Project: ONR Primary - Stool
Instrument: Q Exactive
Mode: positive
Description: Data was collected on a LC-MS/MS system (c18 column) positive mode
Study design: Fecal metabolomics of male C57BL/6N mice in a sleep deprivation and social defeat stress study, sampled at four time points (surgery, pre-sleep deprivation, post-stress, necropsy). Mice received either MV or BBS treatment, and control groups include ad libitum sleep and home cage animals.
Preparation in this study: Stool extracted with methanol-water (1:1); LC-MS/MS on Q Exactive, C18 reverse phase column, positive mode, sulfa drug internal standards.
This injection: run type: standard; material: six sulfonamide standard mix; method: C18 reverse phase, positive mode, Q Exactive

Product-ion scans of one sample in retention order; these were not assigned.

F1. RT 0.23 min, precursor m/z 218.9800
218.984 (999), 190.989 (193), 200.973 (156), 194.973 (70), 84.960 (64), 134.999 (27), 162.994 (26), 172.978 (18), 195.974 (16), 191.989 (15)

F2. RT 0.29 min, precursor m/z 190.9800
105.963 (999), 149.952 (128), 167.964 (102), 99.988 (54)

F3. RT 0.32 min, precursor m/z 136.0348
122.019 (999), 113.019 (435), 136.035 (274), 117.959 (218), 76.933 (216), 75.935 (191), 99.003 (181), 84.960 (112), 97.008 (93), 56.965 (91)

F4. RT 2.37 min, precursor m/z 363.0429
353.060 (999), 335.049 (305), 208.039 (252), 363.045 (226), 226.050 (71), 177.831 (67), 127.847 (63), 102.895 (53), 102.902 (52)

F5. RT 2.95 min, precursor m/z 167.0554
84.960 (999), 167.055 (286), 102.970 (151), 149.045 (81), 120.981 (43), 143.997 (29), 151.024 (27), 125.986 (26), 125.964 (26)

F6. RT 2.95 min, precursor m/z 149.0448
125.961 (999), 130.029 (993), 130.966 (698), 149.044 (681), 89.940 (677), 107.950 (644), 121.028 (248), 93.037 (187), 122.019 (181), 91.057 (178)

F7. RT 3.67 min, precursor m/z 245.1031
245.103 (999), 173.058 (336), 230.080 (235), 84.959 (74), 61.924 (46)

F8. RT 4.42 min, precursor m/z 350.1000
350.100 (999), 90.977 (106), 258.216 (69), 109.017 (64), 75.970 (56)

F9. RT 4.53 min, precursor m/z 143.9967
122.019 (999), 84.960 (526), 120.023 (192), 121.966 (188), 97.007 (136), 102.970 (97), 78.997 (21), 62.929 (20), 104.008 (20)

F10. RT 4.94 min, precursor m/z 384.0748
384.075 (999), 316.085 (346), 346.098 (178), 328.085 (51), 314.923 (48), 298.076 (48), 59.932 (34)

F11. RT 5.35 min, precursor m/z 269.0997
269.100 (999), 212.107 (280), 184.112 (132), 213.110 (108), 185.115 (40), 240.101 (23), 241.105 (11)

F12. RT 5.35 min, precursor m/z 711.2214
398.091 (999), 416.101 (213), 316.085 (105), 399.094 (85), 370.060 (54), 276.091 (48), 334.097 (30), 328.084 (25), 258.080 (25), 298.074 (25)

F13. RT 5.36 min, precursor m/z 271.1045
271.105 (999), 214.113 (468), 213.110 (164), 212.106 (151), 186.119 (128), 184.112 (105), 185.115 (96), 215.116 (52), 242.107 (39)

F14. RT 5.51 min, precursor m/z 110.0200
87.004 (999), 77.999 (190), 96.009 (72), 72.937 (59), 69.070 (56), 90.948 (36)

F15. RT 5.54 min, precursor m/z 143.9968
121.966 (999), 122.019 (967), 84.960 (618), 62.929 (193), 79.018 (185), 120.023 (119), 103.956 (111), 97.008 (110), 102.970 (103), 88.023 (83)

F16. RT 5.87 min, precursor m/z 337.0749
337.073 (999), 261.998 (27)

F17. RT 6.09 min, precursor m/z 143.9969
121.966 (999), 122.019 (557), 84.960 (437), 62.929 (164), 103.956 (104), 79.018 (103), 120.024 (72), 102.970 (69), 97.007 (57), 120.965 (53)

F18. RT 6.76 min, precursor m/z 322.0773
299.061 (999), 300.061 (144), 283.030 (136), 281.050 (125), 266.999 (36), 282.052 (23)

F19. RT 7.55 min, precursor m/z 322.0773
299.061 (999), 300.061 (157), 283.030 (129), 281.050 (111), 266.998 (31), 284.029 (26), 282.051 (20)

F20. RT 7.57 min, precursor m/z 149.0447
121.028 (999), 149.045 (888), 130.028 (853), 107.060 (289), 90.903 (226), 71.894 (199), 71.082 (163), 71.962 (155)

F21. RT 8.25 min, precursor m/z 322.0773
299.061 (999), 283.028 (169), 300.062 (151), 281.050 (134), 299.027 (35), 266.998 (23)

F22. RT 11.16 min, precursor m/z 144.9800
121.966 (999), 62.929 (200), 103.955 (105)

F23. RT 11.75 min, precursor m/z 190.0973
190.096 (999), 107.060 (347), 148.087 (258), 125.071 (167), 172.087 (162), 149.082 (148), 149.071 (87), 173.082 (79), 84.044 (77), 108.056 (62)

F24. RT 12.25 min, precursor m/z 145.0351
122.019 (999), 121.966 (215), 84.960 (144), 97.007 (70), 62.929 (48), 104.008 (31), 103.955 (21), 102.970 (20)
